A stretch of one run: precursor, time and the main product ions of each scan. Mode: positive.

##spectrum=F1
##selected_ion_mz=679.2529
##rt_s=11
m/z|Relative
337.1040|45
338.1085|7
365.0893|4
365.1347|100
366.1385|22
END

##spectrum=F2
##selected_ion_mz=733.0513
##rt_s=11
m/z|Relative
131.0007|32
149.0112|34
167.0217|25
377.0174|40
385.4768|5
386.0214|9
602.0265|11
621.9632|7
622.0291|100
623.0307|8
644.0267|5
END

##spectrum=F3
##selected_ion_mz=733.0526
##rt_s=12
m/z|Relative
100.9885|3
131.0022|28
149.0114|42
167.0226|15
377.0162|25
386.0265|8
397.0359|4
602.0298|8
622.0294|100
623.0330|10
644.0044|5
677.9958|4
708.0030|4
END

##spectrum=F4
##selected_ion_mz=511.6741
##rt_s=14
m/z|Relative
126.0551|12
138.0548|100
144.0658|10
168.0654|38
186.0756|20
187.0444|11
204.0857|37
245.0497|38
246.0527|12
263.0611|51
264.0637|14
272.0657|15
305.0719|31
365.1039|46
END

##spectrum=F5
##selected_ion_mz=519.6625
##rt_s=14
m/z|Relative
138.0545|83
163.0592|29
168.0651|39
186.0748|24
191.0392|47
200.0426|28
204.0854|50
261.0274|33
263.0601|61
272.0659|96
279.0382|100
280.0412|18
321.0485|36
447.1345|24
END

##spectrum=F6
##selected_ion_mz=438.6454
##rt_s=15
m/z|Relative
126.0553|27
138.0543|100
144.0648|24
161.0279|21
168.0650|30
186.0763|23
187.0427|19
191.0378|21
204.0868|31
245.0507|60
246.0516|16
263.0613|75
264.0686|20
305.0712|31
END

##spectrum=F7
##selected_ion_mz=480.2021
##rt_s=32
m/z|Relative
120.0807|100
121.0827|8
149.0600|9
166.0859|93
167.0896|11
END

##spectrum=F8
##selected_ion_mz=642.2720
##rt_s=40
m/z|Relative
164.1069|10
196.1331|11
229.1176|9
230.1382|10
279.1335|13
283.0904|15
307.1296|11
319.1294|11
396.1760|100
397.1783|19
408.1758|32
426.1870|33
444.2016|9
462.2095|23
END

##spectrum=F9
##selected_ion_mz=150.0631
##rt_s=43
m/z|Relative
77.0399|20
95.0492|23
105.0348|100
106.0468|4
END

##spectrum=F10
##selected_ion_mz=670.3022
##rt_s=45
m/z|Relative
182.1189|9
213.1575|8
263.1755|20
291.1724|13
293.1832|9
325.1354|10
424.2076|82
425.2119|12
436.2108|15
454.2196|30
455.2197|11
490.2401|10
622.0298|100
623.0304|27
END

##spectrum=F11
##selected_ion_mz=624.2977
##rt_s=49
m/z|Relative
477.9886|4
540.0052|10
558.0167|4
622.0292|100
END

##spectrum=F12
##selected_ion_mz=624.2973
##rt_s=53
m/z|Relative
477.9883|4
540.0056|11
558.0163|4
622.0292|100
END

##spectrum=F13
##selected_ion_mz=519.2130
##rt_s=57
m/z|Relative
126.0565|3
138.0544|5
146.0597|14
159.0916|4
188.0702|100
189.0722|12
204.0875|3
205.0962|28
206.0993|3
230.1385|5
END

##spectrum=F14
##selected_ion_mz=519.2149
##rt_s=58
m/z|Relative
126.0559|4
138.0539|9
144.0641|4
146.0605|12
159.0920|5
168.0653|3
188.0701|100
189.0733|13
205.0968|29
206.1008|5
230.1387|4
248.1501|3
END

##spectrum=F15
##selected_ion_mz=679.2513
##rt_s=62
m/z|Relative
277.1927|3
305.1846|3
337.1049|64
338.1069|12
339.1130|4
365.1357|100
366.1378|23
367.1464|4
437.2366|4
467.2474|4
END

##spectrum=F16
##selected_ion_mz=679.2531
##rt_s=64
m/z|Relative
337.1038|57
338.1055|13
365.1353|100
366.1378|27
367.1410|4
END

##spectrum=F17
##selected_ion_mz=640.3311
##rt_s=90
m/z|Relative
164.1068|16
199.1806|11
230.1419|10
277.1915|67
278.1921|10
281.1519|15
305.1874|35
307.2007|21
326.0341|14
394.2338|100
395.2377|25
424.2412|36
425.2440|10
602.0237|15
END

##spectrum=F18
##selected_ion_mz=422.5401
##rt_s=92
m/z|Relative
123.0445|35
131.0023|8
139.0386|100
140.0410|7
147.0429|8
149.0110|10
163.0365|3
165.0535|16
169.0533|4
180.9903|5
207.0659|20
249.0757|3
273.0726|3
291.0851|22
END

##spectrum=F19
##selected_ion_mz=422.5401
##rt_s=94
m/z|Relative
123.0438|38
131.0011|9
139.0389|100
140.0418|6
147.0430|12
149.0125|8
165.0548|19
180.9900|5
207.0650|13
249.0716|4
291.0851|22
292.0884|4
END

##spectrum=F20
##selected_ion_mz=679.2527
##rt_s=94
m/z|Relative
277.1895|4
337.1055|55
338.1079|7
365.1361|100
366.1378|24
438.2275|8
END

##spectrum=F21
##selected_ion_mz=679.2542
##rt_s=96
m/z|Relative
337.1051|57
338.1083|9
365.1356|100
366.1396|18
367.1402|4
END

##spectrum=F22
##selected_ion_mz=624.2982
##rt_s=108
m/z|Relative
477.9887|4
540.0059|10
558.0167|4
622.0295|100
END

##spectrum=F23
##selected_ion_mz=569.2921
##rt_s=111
m/z|Relative
164.1066|16
196.1348|17
210.1133|6
230.1379|15
245.1869|8
277.1935|7
323.1975|100
324.2013|16
337.1058|6
353.2083|12
371.2176|18
389.2261|10
392.1975|5
551.2886|5
END

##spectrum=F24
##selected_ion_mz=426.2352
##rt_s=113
m/z|Relative
105.0333|5
108.0814|4
125.1071|64
131.0028|4
133.0617|9
153.1023|57
154.1060|8
155.1182|26
169.1337|21
180.9895|4
181.0962|100
182.0999|7
183.1124|30
184.1168|4
END

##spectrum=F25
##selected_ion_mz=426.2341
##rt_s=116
m/z|Relative
105.0336|3
108.0797|4
125.1069|61
126.1100|8
133.0615|3
153.1021|76
154.1027|4
155.1179|8
169.1342|6
180.9902|5
181.0967|100
182.0987|9
183.1118|9
197.0096|3
END

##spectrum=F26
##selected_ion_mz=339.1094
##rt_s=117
m/z|Relative
105.0332|29
131.0023|5
149.0144|16
151.0059|17
163.0738|20
167.0209|10
169.0191|5
337.1044|100
END

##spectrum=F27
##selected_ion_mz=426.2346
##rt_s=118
m/z|Relative
108.0803|8
125.1075|92
126.1083|10
133.0603|11
149.0127|3
153.1021|72
154.1036|4
155.1156|6
180.9914|8
181.0546|4
181.0971|100
182.1004|8
183.1119|10
END

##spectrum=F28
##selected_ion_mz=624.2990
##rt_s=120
m/z|Relative
477.9901|4
540.0065|10
558.0174|4
622.0301|100
END

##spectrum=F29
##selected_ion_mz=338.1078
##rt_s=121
m/z|Relative
105.0329|36
131.0020|27
149.0129|71
151.0081|45
167.0209|25
169.0190|61
182.0918|33
197.0141|23
263.0104|27
338.1098|100
END

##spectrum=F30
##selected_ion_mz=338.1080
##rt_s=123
m/z|Relative
105.0332|22
131.0004|24
149.0120|57
151.0095|19
167.0218|21
169.0184|42
338.1084|100
END

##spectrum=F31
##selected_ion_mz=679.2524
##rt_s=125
m/z|Relative
337.1039|54
338.1085|9
365.1353|100
366.1392|25
END

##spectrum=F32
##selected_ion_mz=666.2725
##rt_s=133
m/z|Relative
155.1160|5
183.1138|4
200.1386|15
228.1311|5
337.1075|3
540.0067|5
622.0306|100
623.0295|14
END

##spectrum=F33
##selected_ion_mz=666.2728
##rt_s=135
m/z|Relative
183.1115|3
200.1401|16
228.1329|3
337.1044|5
540.0048|6
621.9479|6
622.0293|100
623.0280|17
END

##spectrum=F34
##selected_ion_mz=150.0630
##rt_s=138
m/z|Relative
77.0398|21
95.0488|28
105.0349|100
106.0343|6
END

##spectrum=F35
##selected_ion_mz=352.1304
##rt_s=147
m/z|Relative
86.0959|20
120.0123|72
130.0655|78
131.0689|16
148.0751|34
159.0914|29
162.0370|23
164.1086|18
185.0705|18
194.0822|33
210.0915|24
212.1283|38
230.1391|100
231.1433|19
END

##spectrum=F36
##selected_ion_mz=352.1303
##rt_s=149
m/z|Relative
86.0959|18
120.0119|59
130.0653|55
159.0917|31
162.0371|19
164.1069|19
174.0362|19
194.0819|17
194.1177|13
210.0921|13
212.1251|28
217.0420|12
230.1389|100
350.1850|12
END

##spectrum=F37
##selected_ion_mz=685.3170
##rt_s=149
m/z|Relative
86.0988|7
132.0784|4
213.1252|5
217.1177|100
218.1208|13
366.1395|6
368.1523|4
428.2118|4
602.0267|7
622.0291|11
END

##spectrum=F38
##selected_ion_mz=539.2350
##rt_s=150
m/z|Relative
141.1020|8
159.0904|10
213.1232|7
218.0912|34
219.0975|5
220.1093|5
268.1605|5
272.1732|5
331.1775|14
337.0999|8
359.1760|8
377.1824|100
378.1820|25
539.2327|9
END

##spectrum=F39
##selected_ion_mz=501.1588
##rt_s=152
m/z|Relative
86.0974|12
114.0915|5
133.0623|7
173.1268|7
174.1129|5
185.0847|6
195.1127|10
199.1070|16
201.1264|7
223.1057|7
266.1494|6
412.2495|5
413.2342|5
501.1599|100
END

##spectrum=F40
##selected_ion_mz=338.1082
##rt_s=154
m/z|Relative
110.0706|30
128.1080|64
130.0517|28
131.0044|58
149.0107|72
167.0243|60
169.0180|61
263.0030|28
338.1086|100
END

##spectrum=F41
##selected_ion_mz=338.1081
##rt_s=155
m/z|Relative
149.0131|48
167.0267|22
169.0186|20
178.0670|19
262.9995|16
338.1090|100
END

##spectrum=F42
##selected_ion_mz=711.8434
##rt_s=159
m/z|Relative
182.1172|17
199.1084|13
227.1015|16
279.1337|13
302.1343|76
436.1700|15
588.7952|100
589.2960|64
589.7989|21
603.8014|45
604.3018|34
604.8044|13
621.8112|16
622.3152|14
END

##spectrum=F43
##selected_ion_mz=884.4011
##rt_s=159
m/z|Relative
217.1183|100
309.1081|10
330.2028|14
339.1181|23
422.1933|26
452.2027|49
453.2078|12
638.3036|11
650.2861|13
668.3141|31
669.3179|11
866.3922|22
867.3953|11
884.4012|10
END

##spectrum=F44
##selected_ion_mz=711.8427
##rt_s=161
m/z|Relative
129.1020|18
182.1186|21
227.1031|17
279.1323|18
302.1342|82
323.1957|19
436.1714|19
588.7960|100
589.2964|68
589.7961|22
603.8030|50
604.2994|34
604.8055|17
612.8080|14
END

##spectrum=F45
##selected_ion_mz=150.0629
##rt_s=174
m/z|Relative
77.0400|15
95.0501|24
96.0522|4
105.0342|100
106.0386|8
150.0634|4
END

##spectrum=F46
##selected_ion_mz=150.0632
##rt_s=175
m/z|Relative
77.0387|19
95.0494|29
105.0057|4
105.0354|100
106.0387|10
END

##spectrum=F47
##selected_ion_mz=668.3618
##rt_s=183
m/z|Relative
196.1342|14
213.1214|10
230.1378|15
277.1919|71
278.1963|14
305.1860|37
307.2027|26
335.1980|15
392.1939|11
422.2659|100
423.2699|26
434.2644|17
452.2770|41
622.0297|35
END

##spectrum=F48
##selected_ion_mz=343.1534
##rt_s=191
m/z|Relative
86.0968|21
105.0335|87
106.0387|5
110.0732|5
128.1072|15
148.0748|4
163.0757|100
164.0793|11
165.0966|3
170.1172|5
181.0506|8
199.1791|9
END

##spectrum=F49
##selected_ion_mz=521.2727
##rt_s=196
m/z|Relative
128.1066|27
134.0715|100
156.0816|33
174.0900|16
217.1093|15
225.1231|13
245.1060|15
247.1547|15
278.1496|13
293.1614|99
294.1618|14
335.1694|27
362.1843|63
521.2736|70
END

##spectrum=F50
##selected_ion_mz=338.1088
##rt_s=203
m/z|Relative
86.0972|18
105.0350|9
120.0812|100
121.0832|13
131.0043|9
149.0119|25
151.0067|13
164.0734|5
167.0242|12
169.0182|11
178.0887|6
223.1094|8
233.1648|6
338.1104|37
END

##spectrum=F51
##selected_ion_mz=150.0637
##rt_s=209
m/z|Relative
77.0400|19
78.0437|3
95.0492|27
96.0529|5
105.0355|100
106.0447|10
END

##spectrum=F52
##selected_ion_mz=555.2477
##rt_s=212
m/z|Relative
149.0610|4
156.0822|4
192.0663|4
207.1124|33
208.1179|4
235.1092|7
261.0430|4
299.1060|100
300.1081|21
301.1078|5
327.1006|13
365.1376|12
412.1925|40
413.1963|11
END

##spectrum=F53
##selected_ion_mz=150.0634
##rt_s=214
m/z|Relative
77.0393|24
95.0496|28
105.0356|100
106.0402|6
END

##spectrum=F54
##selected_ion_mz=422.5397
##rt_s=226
m/z|Relative
105.0346|37
131.0009|100
149.0131|87
149.0575|27
162.9777|25
167.0242|71
180.9888|42
231.0897|53
247.0858|77
265.0983|51
275.0801|55
281.1422|33
285.0645|27
END

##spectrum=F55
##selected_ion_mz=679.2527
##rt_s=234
m/z|Relative
337.1045|52
338.1071|11
365.1363|100
366.1402|25
367.1465|3
677.3683|7
END

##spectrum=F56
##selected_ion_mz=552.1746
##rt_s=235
m/z|Relative
148.0054|15
263.0824|59
281.0930|46
282.0966|7
291.0775|33
309.0864|100
310.0907|19
337.1079|10
374.1167|14
392.1238|99
393.1262|19
411.1694|8
429.2637|8
550.2526|9
END

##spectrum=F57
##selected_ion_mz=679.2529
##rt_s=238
m/z|Relative
337.1053|50
338.1094|11
365.1374|100
366.1418|21
367.1450|3
END

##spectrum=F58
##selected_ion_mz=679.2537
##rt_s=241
m/z|Relative
337.1060|40
338.1091|9
365.1375|100
366.1400|19
END

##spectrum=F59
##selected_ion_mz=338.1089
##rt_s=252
m/z|Relative
105.0323|23
131.0030|38
149.0125|72
151.0057|28
167.0231|33
169.0159|28
173.0099|19
187.0284|22
215.0169|17
263.0038|30
338.1082|100
END

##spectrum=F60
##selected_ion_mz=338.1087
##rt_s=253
m/z|Relative
105.0326|25
131.0031|32
149.0101|34
151.0073|25
167.0228|30
263.0063|17
338.1092|100
END

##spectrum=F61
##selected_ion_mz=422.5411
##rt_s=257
m/z|Relative
131.0027|94
149.0135|100
149.0581|17
152.9951|17
162.9780|13
167.0210|46
180.9917|36
235.0922|14
331.9499|12
END

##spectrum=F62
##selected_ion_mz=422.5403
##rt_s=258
m/z|Relative
86.0960|13
98.9753|17
112.9931|18
131.0018|89
149.0113|100
152.9911|13
162.9807|16
167.0216|32
180.9897|39
235.0870|27
259.0855|36
277.0962|25
295.1112|16
327.1115|13
END

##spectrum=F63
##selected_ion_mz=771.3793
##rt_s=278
m/z|Relative
261.1613|43
277.1564|19
289.1551|91
290.1569|22
299.1385|45
370.1440|53
402.2408|46
475.1724|21
517.2108|19
578.3345|19
606.3279|24
707.3777|17
743.3816|16
771.3791|100
END

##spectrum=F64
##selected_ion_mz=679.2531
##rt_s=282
m/z|Relative
337.1053|47
338.1076|9
353.2303|4
365.1373|100
366.1415|25
369.1991|4
387.2096|7
END

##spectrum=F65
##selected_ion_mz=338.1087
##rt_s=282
m/z|Relative
85.0295|12
131.0020|15
135.1180|13
149.0105|39
151.0085|22
167.0228|28
169.0182|26
197.0145|12
215.0221|15
263.0023|12
299.1396|12
338.1082|100
END

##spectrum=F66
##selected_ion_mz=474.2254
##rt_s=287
m/z|Relative
125.0476|16
126.0561|8
168.0649|20
168.1003|8
194.1178|100
195.1216|19
225.0881|15
253.1533|15
263.0818|8
281.1498|100
282.1517|21
291.1341|57
292.1344|17
309.1467|7
END

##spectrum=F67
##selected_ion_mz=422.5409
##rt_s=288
m/z|Relative
131.0029|100
149.0131|85
152.9926|16
157.0989|19
167.0230|43
180.9902|25
194.1172|34
196.1344|18
239.1371|16
279.2085|47
307.2027|30
308.2079|21
415.9744|22
END

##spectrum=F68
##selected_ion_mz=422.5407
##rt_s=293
m/z|Relative
112.9926|17
131.0018|71
149.0105|100
152.9949|15
167.0216|34
180.9896|43
247.9302|15
331.9526|15
END

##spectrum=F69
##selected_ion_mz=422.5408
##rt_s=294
m/z|Relative
98.9766|12
131.0022|41
149.0126|100
167.0234|27
180.9871|23
194.1197|24
351.9563|9
END

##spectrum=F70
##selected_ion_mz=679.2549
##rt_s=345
m/z|Relative
337.1056|57
338.1092|12
365.1377|100
366.1411|25
367.1449|5
END

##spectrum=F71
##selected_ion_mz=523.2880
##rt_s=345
m/z|Relative
85.0298|3
162.1147|4
362.1813|10
363.1823|3
380.1908|12
464.2115|100
465.2160|33
466.2115|10
523.2841|7
END

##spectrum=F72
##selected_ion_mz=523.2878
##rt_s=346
m/z|Relative
85.0278|6
162.1137|4
171.1208|4
362.1812|11
380.1906|14
381.1932|4
464.2124|100
465.2150|33
466.2097|9
523.2842|5
END

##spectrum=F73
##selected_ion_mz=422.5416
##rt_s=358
m/z|Relative
98.9744|24
131.0021|87
149.0129|100
152.9862|13
167.0228|36
180.9897|15
215.0245|20
223.0504|17
250.2570|47
251.2610|16
331.9513|20
413.9716|13
END

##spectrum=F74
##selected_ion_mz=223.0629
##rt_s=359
m/z|Relative
77.0393|12
95.0520|8
105.0350|100
106.0390|9
117.0025|7
149.0127|7
149.0604|6
160.9934|12
163.0310|7
179.0026|52
180.0059|6
197.0126|71
215.0232|100
216.0267|8
END

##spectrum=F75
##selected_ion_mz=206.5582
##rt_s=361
m/z|Relative
77.0409|9
95.0497|12
105.0353|100
106.0377|5
117.0004|4
150.9835|20
160.9926|16
179.0033|40
180.0057|4
197.0133|80
END

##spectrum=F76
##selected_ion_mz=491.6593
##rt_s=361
m/z|Relative
105.0345|39
149.0604|65
150.0642|7
179.0023|4
197.0136|7
215.0237|11
267.0551|6
285.0661|9
334.0984|100
335.1011|13
371.0826|13
389.0928|10
475.1095|29
476.1129|9
END

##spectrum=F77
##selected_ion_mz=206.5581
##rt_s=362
m/z|Relative
77.0404|17
95.0516|18
105.0354|100
106.0404|6
117.0031|5
150.9833|12
160.9923|25
168.9947|13
179.0022|46
180.0045|4
184.0123|4
197.0123|91
END

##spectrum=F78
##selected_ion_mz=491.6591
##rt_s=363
m/z|Relative
105.0343|43
149.0604|69
150.0636|7
197.0125|7
215.0233|13
267.0560|6
285.0656|10
334.0983|100
335.1018|13
345.0667|4
371.0816|14
389.0925|11
475.1096|31
476.1126|10
END

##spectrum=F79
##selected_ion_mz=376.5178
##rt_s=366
m/z|Relative
105.0343|25
106.0371|10
119.0504|5
131.0004|6
149.0123|11
149.0595|100
150.0638|6
179.0016|6
267.0563|5
END

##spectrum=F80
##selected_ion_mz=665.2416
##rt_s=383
m/z|Relative
337.1066|72
338.1080|13
339.1128|3
351.1229|100
352.1283|25
353.1376|5
389.0454|3
407.0562|5
409.0480|5
622.0353|14
END

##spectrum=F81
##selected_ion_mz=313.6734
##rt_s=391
m/z|Relative
104.1072|7
105.0346|35
131.0013|4
149.0122|3
149.0606|100
150.0644|6
184.0735|14
198.9691|3
END

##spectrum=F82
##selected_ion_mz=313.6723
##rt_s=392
m/z|Relative
104.1073|4
105.0339|39
131.0029|3
149.0605|100
150.0644|7
184.0743|11
END

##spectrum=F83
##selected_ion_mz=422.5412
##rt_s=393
m/z|Relative
105.0345|32
131.0016|85
149.0139|100
149.0613|27
152.9974|22
167.0202|44
180.9887|46
267.0576|19
END

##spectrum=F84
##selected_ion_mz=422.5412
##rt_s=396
m/z|Relative
105.0354|67
131.0026|100
149.0116|77
163.0753|34
167.0215|84
180.9838|48
197.0149|33
215.0273|30
365.1367|34
END

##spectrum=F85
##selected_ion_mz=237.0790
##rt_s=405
m/z|Relative
95.0498|13
98.9766|7
105.0344|100
131.0024|22
149.0143|17
150.9854|8
160.9925|20
163.0766|12
167.0262|14
168.9946|6
179.0024|34
197.0133|58
215.0236|77
216.0296|9
END

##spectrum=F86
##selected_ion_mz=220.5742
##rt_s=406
m/z|Relative
77.0401|17
95.0487|20
105.0349|100
149.0159|8
150.9843|22
160.9914|22
168.9979|13
179.0027|28
197.0130|56
198.0172|7
209.0368|5
212.9832|6
215.0241|94
216.0305|6
END

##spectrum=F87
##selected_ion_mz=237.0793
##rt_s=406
m/z|Relative
95.0497|16
105.0349|100
106.0381|9
131.0026|23
149.0140|17
160.9933|11
167.0244|18
168.9976|5
179.0021|24
197.0121|59
215.0235|59
216.0279|9
233.0340|6
END

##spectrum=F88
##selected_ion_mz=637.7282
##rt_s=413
m/z|Relative
89.0622|50
121.0640|34
124.0819|30
133.0859|100
144.0774|76
165.0932|32
166.0905|33
177.1128|43
291.2374|34
337.2070|40
407.2034|50
451.2287|33
475.2223|28
495.2524|35
END

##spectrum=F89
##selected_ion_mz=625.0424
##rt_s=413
m/z|Relative
477.9918|4
540.0097|10
558.0203|3
622.0336|100
623.0360|18
END

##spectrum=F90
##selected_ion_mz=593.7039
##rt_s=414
m/z|Relative
89.0604|67
121.0656|35
133.0864|100
144.0806|22
147.0835|30
166.0892|33
177.1134|55
188.1087|20
247.2055|53
291.2335|24
363.1804|29
407.2059|41
451.2348|49
495.2621|24
END

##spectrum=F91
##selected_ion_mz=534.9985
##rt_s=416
m/z|Relative
89.0605|72
121.0659|74
133.0861|88
166.0943|45
177.1144|51
195.0042|100
197.0157|41
247.2081|87
285.0631|54
339.2874|50
407.2070|76
451.2314|51
495.2561|47
533.2919|76
END

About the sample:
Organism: Homo sapiens
Instrument: maXis
Preparation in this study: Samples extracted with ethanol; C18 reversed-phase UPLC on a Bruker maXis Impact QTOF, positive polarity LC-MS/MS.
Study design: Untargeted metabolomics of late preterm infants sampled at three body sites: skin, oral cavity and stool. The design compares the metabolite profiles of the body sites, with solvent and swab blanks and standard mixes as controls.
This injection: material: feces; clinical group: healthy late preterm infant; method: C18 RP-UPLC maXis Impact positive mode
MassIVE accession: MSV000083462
